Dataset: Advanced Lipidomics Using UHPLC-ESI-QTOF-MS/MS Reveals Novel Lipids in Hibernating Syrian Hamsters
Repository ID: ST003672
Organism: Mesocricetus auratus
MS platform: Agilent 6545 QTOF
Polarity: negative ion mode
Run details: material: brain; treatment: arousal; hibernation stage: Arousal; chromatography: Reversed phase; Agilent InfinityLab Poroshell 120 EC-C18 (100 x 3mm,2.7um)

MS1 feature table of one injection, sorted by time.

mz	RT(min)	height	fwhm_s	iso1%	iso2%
657.429	5.41	8.3e2	3	-	-
470.277	5.41	5.0e3	127	-	-
767.486	5.41	2.8e3	4	45	14
1040.482	5.41	2.0e3	9	104	-
187.096	5.42	1.4e3	17	-	-
145.050	5.42	9.8e2	14	-	-
149.009	5.43	1.6e3	3	-	-
800.935	5.43	9.3e2	5	-	-
313.077	5.44	4.8e3	4	30	19
165.040	5.44	3.0e3	4	14	15
894.205	5.44	2.5e3	4	75	60
867.186	5.44	1.7e3	4	79	101
297.047	5.44	1.5e3	4	31	-
126.058	5.45	7.8e2	14	-	-
425.363	5.46	3.7e3	46	37	-
854.497	5.46	9.7e2	10	-	-
597.430	5.47	1.9e3	4	37	-
881.517	5.47	1.2e3	6	-	-
683.447	5.47	1.1e3	3	-	-
660.425	5.47	1.0e3	5	-	-
817.501	5.48	2.5e3	4	47	-
522.277	5.48	1.1e3	19	-	-
981.464	5.49	1.0e3	8	-	-
1000.984	5.49	9.9e2	10	-	-
1052.970	5.49	8.1e2	7	79	-
969.472	5.50	2.2e3	10	102	-
519.284	5.50	1.5e3	16	-	-
1010.473	5.51	2.5e3	9	106	-
1051.474	5.51	1.8e3	10	70	35
1021.464	5.51	1.2e3	6	111	-
939.463	5.51	9.3e2	4	76	-
278.186	5.51	8.2e2	18	-	-
376.285	5.52	1.5e3	6	-	-
743.486	5.52	8.7e2	4	-	-
459.367	5.55	1.2e3	4	-	-
778.514	5.56	5.4e3	4	45	17
820.524	5.56	2.9e3	5	44	23
806.986	5.59	9.9e2	126	-	-
551.015	5.59	9.7e2	12	-	-
439.320	5.61	1.0e3	33	-	-
485.384	5.61	1.3e3	4	-	-
1039.926	5.61	7.7e2	106	-	-
793.501	5.62	3.4e3	4	50	15
169.983	5.62	9.4e2	24	-	-
734.913	5.66	2.5e3	5	83	-
176.949	5.66	1.2e3	32	-	-
775.913	5.66	1.1e3	5	77	-
200.892	5.66	8.1e2	14	-	-
819.516	5.66	7.7e2	6	-	-
1109.038	5.73	2.1e3	5	98	-
468.407	5.74	1.3e3	5	-	-
769.502	5.74	9.1e2	5	52	-
886.531	5.74	7.8e2	4	40	-
1150.038	5.75	1.1e3	6	109	-
1098.047	5.76	2.4e3	6	120	-
445.367	5.77	9.8e2	5	-	-
102.964	5.78	1.7e3	35	-	-
439.378	5.79	2.6e3	50	-	-
715.973	5.79	2.0e3	170	-	-
1170.036	5.81	8.2e2	6	107	-
1088.033	5.81	3.7e3	6	110	-
440.382	5.81	9.8e2	51	-	-
1077.042	5.82	5.1e3	5	117	-
996.010	5.82	5.0e3	386	-	-
1129.033	5.82	1.9e3	6	122	-
411.383	5.82	8.5e2	37	-	-
1140.024	5.83	8.6e2	7	117	-
713.129	5.84	1.0e3	6	42	-
485.068	5.86	1.8e3	6	32	54
322.967	5.87	8.5e2	7	-	-
733.549	5.89	1.3e3	5	56	-
551.012	5.89	1.1e3	28	-	-
780.529	5.89	1.1e3	5	61	-
102.974	5.89	1.1e3	89	-	-
473.386	5.90	1.1e3	5	-	-
185.945	5.91	9.1e2	34	-	-
228.938	5.91	2.1e3	11	-	-
907.533	5.95	2.2e3	6	56	20
232.170	5.96	8.8e2	32	-	-
101.002	5.96	7.9e2	15	-	-
174.827	5.97	8.6e2	29	-	-
939.520	5.99	5.6e3	5	54	20
417.332	5.99	3.6e3	5	29	-
1021.523	5.99	3.4e3	5	50	20
1103.527	5.99	1.6e3	5	62	26
965.514	6.00	9.9e2	5	-	-
1185.529	6.00	8.4e2	5	61	-
180.975	6.01	1.7e3	201	-	-
875.504	6.01	1.3e3	5	56	-
223.020	6.01	1.9e3	36	-	-
869.532	6.01	1.3e3	5	51	-
391.357	6.02	7.7e2	6	-	-
792.527	6.03	8.1e2	5	-	-
566.478	6.04	2.3e3	5	34	-
719.486	6.06	2.5e3	13	52	20
282.954	6.08	1.0e3	44	-	-
804.517	6.10	1.2e3	5	55	-
759.565	6.10	8.6e2	5	45	-
965.536	6.11	4.2e3	6	59	24
482.297	6.11	1.2e3	12	-	-
1047.539	6.11	2.4e3	6	62	26
915.597	6.11	1.7e3	5	76	32
806.541	6.11	1.2e3	6	51	-
901.519	6.11	8.3e2	7	-	-
449.338	6.12	8.8e2	6	-	-
936.574	6.13	1.5e3	5	64	26
1129.542	6.13	1.2e3	5	79	33
451.329	6.13	1.1e3	51	38	-
983.521	6.13	8.3e2	7	-	-
904.509	6.14	9.8e2	12	64	-
801.942	6.15	5.3e3	6	101	-
806.497	6.15	4.6e3	13	55	-
882.528	6.15	3.5e3	11	-	-
1566.848	6.15	2.2e3	6	98	43
319.230	6.15	9.7e2	11	-	-
910.482	6.15	9.4e2	10	-	-
803.446	6.15	9.4e2	6	-	-
905.927	6.15	8.6e2	5	62	-
519.284	6.15	1.2e3	23	44	-
394.317	6.15	1.0e3	9	-	-
1648.850	6.15	9.8e2	6	104	66
935.937	6.15	8.5e2	5	118	-
946.928	6.15	8.4e2	6	82	-
468.281	6.16	4.5e3	11	-	-
771.931	6.16	3.1e3	6	83	-
395.313	6.16	3.1e3	23	32	-
127.054	6.16	2.7e3	8	-	-
1626.869	6.16	2.1e3	6	87	46
828.479	6.16	1.6e3	12	52	-
499.400	6.16	1.4e3	5	31	-
131.034	6.16	1.2e3	19	-	-
127.076	6.16	8.4e2	21	-	-
745.501	6.17	4.5e3	6	45	-
594.455	6.18	8.2e2	8	-	-
1015.509	6.19	8.1e2	6	45	-
851.504	6.20	2.5e3	5	49	-
115.920	6.20	2.1e3	50	-	-
933.507	6.20	1.3e3	6	63	-
859.532	6.22	1.3e3	7	62	-
936.496	6.25	1.3e3	13	61	-
149.009	6.25	1.3e3	6	-	-
313.077	6.26	4.6e3	5	32	17
854.494	6.26	2.3e3	12	68	27
297.046	6.26	1.4e3	5	-	-
862.558	6.26	9.7e2	7	-	-
165.040	6.27	2.9e3	5	-	-
968.223	6.27	2.9e3	5	88	82
916.510	6.27	2.8e3	5	59	-
941.205	6.28	1.4e3	5	88	107
963.492	6.28	1.0e3	5	86	-
1018.499	6.28	8.4e2	11	56	-
952.499	6.29	1.7e3	6	112	-
998.512	6.29	1.2e3	5	65	-
102.931	6.30	9.9e2	83	-	-
833.516	6.30	4.5e3	13	-	-
699.477	6.32	9.7e2	36	-	-
877.520	6.33	1.6e3	6	78	-
959.523	6.33	1.3e3	6	63	-
986.543	6.33	1.1e3	5	58	-
804.479	6.33	9.4e2	12	-	-
904.542	6.34	4.0e3	5	48	18
994.578	6.35	7.7e2	5	51	-
1013.999	6.35	1.4e3	10	70	-
582.369	6.35	7.8e2	64	-	-
782.496	6.36	3.5e3	12	-	-
942.486	6.36	2.6e3	6	97	-
912.575	6.36	2.3e3	6	66	-
1054.497	6.36	7.8e2	10	109	-
931.494	6.37	4.4e3	13	119	-
983.487	6.37	8.0e2	12	-	-
983.992	6.38	1.6e3	21	-	-
1013.497	6.38	1.3e3	8	72	-
783.500	6.39	1.6e3	14	-	-
551.016	6.39	8.9e2	6	-	-
779.591	6.40	1.1e3	4	59	-
760.492	6.43	3.4e3	6	38	16
758.496	6.43	1.2e3	21	-	-
733.481	6.44	1.1e3	6	58	-
771.517	6.48	4.5e3	6	51	-
972.496	6.48	1.3e3	8	118	-
830.493	6.48	1.3e3	12	-	-
379.357	6.48	1.3e3	6	-	-
777.507	6.48	1.0e3	5	49	-
838.558	6.49	8.6e2	9	70	-
809.516	6.50	1.6e3	5	-	-
892.510	6.50	1.3e3	6	69	-
773.530	6.50	1.1e3	8	56	-
223.020	6.51	1.9e3	53	-	-
454.397	6.51	9.2e2	36	-	-
871.533	6.53	1.8e3	6	-	-
872.537	6.55	1.0e3	5	27	-
213.185	6.56	7.9e2	19	-	-
848.554	6.57	2.2e3	7	56	23
970.554	6.57	1.6e3	6	67	26
888.552	6.58	5.0e3	6	47	20
168.835	6.58	1.4e3	48	-	-
788.526	6.59	1.0e3	5	53	-
625.461	6.59	8.5e2	8	61	-
867.537	6.60	8.8e2	5	53	-
1052.557	6.60	8.0e2	6	-	-
759.499	6.60	8.8e2	15	-	-
803.522	6.61	2.2e3	7	62	23
174.827	6.61	9.1e2	17	-	-
843.538	6.61	8.7e2	6	-	-
453.394	6.62	2.9e3	41	-	-
874.570	6.65	1.5e3	7	61	29
736.491	6.66	4.8e3	6	44	13
818.495	6.66	1.0e3	6	-	-
793.512	6.68	1.5e3	7	-	-
167.975	6.68	1.5e3	50	-	-
709.480	6.68	1.5e3	6	57	-
836.524	6.68	1.5e3	6	57	-
551.011	6.70	1.2e3	9	-	-
773.532	6.71	1.1e3	7	40	-
869.552	6.73	1.4e3	7	61	-
786.507	6.74	5.1e3	6	50	-
753.506	6.74	7.9e2	5	52	-
868.509	6.75	1.3e3	6	-	-
809.517	6.77	4.1e3	7	37	-
824.555	6.78	4.3e3	6	50	19
760.494	6.78	1.2e3	6	-	-
228.938	6.79	2.1e3	33	-	-
102.974	6.80	9.8e2	47	-	-
832.559	6.83	2.7e3	6	44	16
439.320	6.83	1.5e3	36	-	-
864.575	6.84	1.3e3	7	56	-
735.496	6.84	9.6e2	6	-	-
712.491	6.84	7.7e2	5	60	-
146.966	6.85	2.0e3	35	-	-
779.522	6.86	4.0e3	7	52	16
941.003	6.87	5.2e3	170	-	-
116.972	6.90	1.6e3	37	-	-
188.962	6.91	7.9e2	14	-	-
784.512	6.92	1.1e3	22	51	-
146.008	6.92	7.8e2	12	-	-
835.533	6.93	5.2e3	9	-	-
551.012	6.93	1.1e3	22	-	-
468.280	6.94	1.6e3	4	-	-
909.549	6.95	3.8e3	6	49	27
858.576	6.95	1.9e3	8	49	-
178.944	6.95	1.0e3	61	-	-
836.542	6.95	2.7e3	9	41	20
790.538	6.96	1.2e3	6	66	-
185.945	6.99	8.5e2	34	-	-
762.507	7.00	2.1e3	8	56	-
169.984	7.00	8.7e2	19	-	-
206.936	7.01	9.0e2	9	-	-
172.830	7.02	1.5e3	48	-	-
200.892	7.02	8.1e2	26	-	-
809.510	7.03	2.6e3	7	-	-
890.564	7.03	1.0e3	6	70	-
188.959	7.04	7.9e2	6	-	-
844.547	7.04	7.8e2	7	60	-
721.501	7.05	1.7e3	6	49	-
170.832	7.07	1.9e3	52	-	-
170.969	7.07	7.9e2	4	-	-
568.494	7.08	5.6e3	8	35	-
571.468	7.08	1.5e3	7	45	-
544.449	7.09	8.3e2	6	45	35
861.549	7.10	5.7e3	8	58	-
814.558	7.10	1.3e3	6	55	-
110.007	7.10	1.1e3	8	-	-
172.956	7.10	8.6e2	30	-	-
812.523	7.10	1.2e3	7	57	-
797.532	7.10	1.1e3	8	50	-
837.529	7.11	1.0e3	6	-	-
943.551	7.11	8.7e2	7	-	-
132.922	7.15	1.2e3	3	-	-
393.317	7.15	1.0e3	9	-	-
257.239	7.15	2.0e3	6	-	-
213.058	7.15	1.2e3	5	-	-
227.200	7.16	2.5e3	5	-	-
121.029	7.16	1.4e3	7	-	-
653.499	7.16	9.2e2	9	-	-
459.326	7.17	5.8e3	8	33	9
467.409	7.17	2.4e3	38	-	-
529.461	7.17	1.8e3	29	43	-
1007.588	7.17	1.4e3	7	-	-
787.574	7.17	8.8e2	6	-	-
495.441	7.17	8.6e2	31	-	-
843.583	7.18	4.2e3	7	47	-
511.349	7.18	4.1e3	15	31	-
497.359	7.18	2.9e3	4	-	-
403.264	7.18	1.2e3	5	-	-
1131.559	7.19	2.7e3	5	58	20
925.586	7.19	2.5e3	7	56	21
1213.563	7.19	1.3e3	4	53	-
699.477	7.19	1.0e3	6	51	-
994.534	7.19	8.3e2	7	-	-
759.498	7.19	8.0e2	5	-	-
1049.554	7.20	4.6e3	5	58	19
911.523	7.20	2.3e3	8	-	-
421.297	7.20	1.2e3	58	-	-
860.517	7.20	1.1e3	8	-	-
1075.534	7.20	8.8e2	6	59	-
521.367	7.21	1.5e3	12	-	-
717.010	7.21	9.9e2	7	-	-
1008.591	7.21	9.3e2	7	-	-
737.535	7.21	8.5e2	7	-	-
1089.592	7.21	7.9e2	8	62	-
282.954	7.21	7.8e2	17	-	-
829.520	7.22	3.9e3	8	45	17
293.175	7.22	3.9e3	54	-	-
993.531	7.22	1.7e3	7	-	-
912.527	7.22	1.1e3	8	37	-
903.535	7.22	1.1e3	5	-	-
383.174	7.22	9.4e2	9	-	-
279.179	7.22	8.1e2	5	-	-
635.007	7.22	7.7e2	6	-	-
387.025	7.23	4.4e3	8	-	-
469.026	7.23	3.1e3	66	-	-
326.187	7.23	2.6e3	10	-	-
492.969	7.23	1.6e3	4	-	-
675.022	7.23	1.5e3	9	25	-
574.972	7.23	1.3e3	5	-	-
535.338	7.23	7.8e2	11	-	-
511.017	7.24	3.7e3	6	15	-
593.019	7.24	3.2e3	7	18	-
859.515	7.24	2.1e3	12	-	-
656.974	7.24	1.1e3	4	-	-
489.375	7.24	1.1e3	7	38	-
561.350	7.24	9.6e2	6	-	-
553.005	7.24	9.4e2	6	-	-
884.590	7.24	9.1e2	5	-	-
172.002	7.24	8.3e2	6	-	-
327.183	7.24	8.3e2	10	-	-
507.354	7.25	5.2e3	10	39	-
151.995	7.25	4.6e3	9	-	-
820.558	7.25	4.6e3	5	-	-
775.510	7.25	3.3e3	4	-	-
116.928	7.25	2.9e3	121	-	-
659.467	7.25	2.2e3	3	44	-
533.359	7.25	1.6e3	7	-	-
452.355	7.25	1.5e3	5	-	-
172.998	7.25	1.3e3	8	-	-
120.923	7.25	1.1e3	6	-	-
471.001	7.25	1.1e3	6	-	-
489.316	7.25	1.0e3	5	44	-
306.995	7.25	9.7e2	19	-	-
410.967	7.25	9.1e2	6	-	-
738.510	7.25	8.2e2	4	-	-
453.352	7.25	6.0e3	5	34	6
123.968	7.25	4.1e3	7	-	-
499.355	7.25	3.9e3	4	36	-
297.152	7.25	3.5e3	8	20	-
124.966	7.25	2.6e3	8	-	-
810.528	7.25	2.3e3	8	-	-
294.179	7.25	9.6e2	48	-	-
126.058	7.25	9.6e2	7	-	-
537.342	7.25	8.4e2	5	-	-
420.303	7.25	8.2e2	10	-	-
743.502	7.25	8.1e2	6	-	-
1102.519	7.26	4.8e3	7	63	22
319.230	7.26	4.2e3	8	-	-
119.924	7.26	3.7e3	6	-	-
265.147	7.26	2.2e3	7	-	-
523.330	7.26	2.1e3	8	40	23
826.582	7.26	2.1e3	4	39	-
818.533	7.26	1.6e3	6	58	-
1208.462	7.26	1.4e3	5	57	-
1126.460	7.26	1.2e3	7	68	-
353.203	7.26	1.0e3	4	-	-
485.271	7.26	9.9e2	6	-	-
800.587	7.26	9.5e2	7	49	-
1390.515	7.26	8.7e2	6	52	-
764.544	7.27	4.5e3	6	50	17
127.054	7.27	3.1e3	6	-	-
740.567	7.27	2.8e3	6	61	-
1184.521	7.27	2.8e3	7	58	-
498.359	7.27	2.5e3	5	-	-
803.562	7.27	2.3e3	4	44	24
309.172	7.27	1.7e3	10	-	-
846.547	7.27	1.2e3	8	-	-
1226.508	7.27	1.1e3	6	60	-
509.353	7.27	9.6e2	9	-	-
806.575	7.27	9.0e2	3	54	-
150.999	7.27	8.5e2	5	-	-
837.540	7.28	3.2e3	15	-	-
776.539	7.28	2.2e3	4	55	45
419.301	7.28	1.9e3	10	-	-
1266.524	7.28	1.5e3	7	63	-
911.562	7.29	1.8e3	7	55	25
1044.457	7.29	1.6e3	7	58	27
393.373	7.29	1.2e3	10	-	-
1308.510	7.29	1.1e3	7	60	-
896.502	7.29	1.0e3	10	56	-
1186.525	7.30	9.9e2	6	-	-
878.492	7.30	1.2e3	12	60	-
960.494	7.30	1.1e3	7	-	-
559.354	7.30	9.1e2	10	-	-
1173.758	7.30	8.8e2	4	63	-
582.394	7.30	8.0e2	9	-	-
847.549	7.31	1.0e3	8	58	-
792.289	7.31	8.3e2	9	-	-
976.466	7.31	7.7e2	12	-	-
954.488	7.32	1.1e3	13	60	-
892.487	7.32	1.1e3	9	53	-
568.262	7.32	7.9e2	9	-	-
832.548	7.33	3.0e3	5	62	-
942.524	7.33	1.1e3	10	51	-
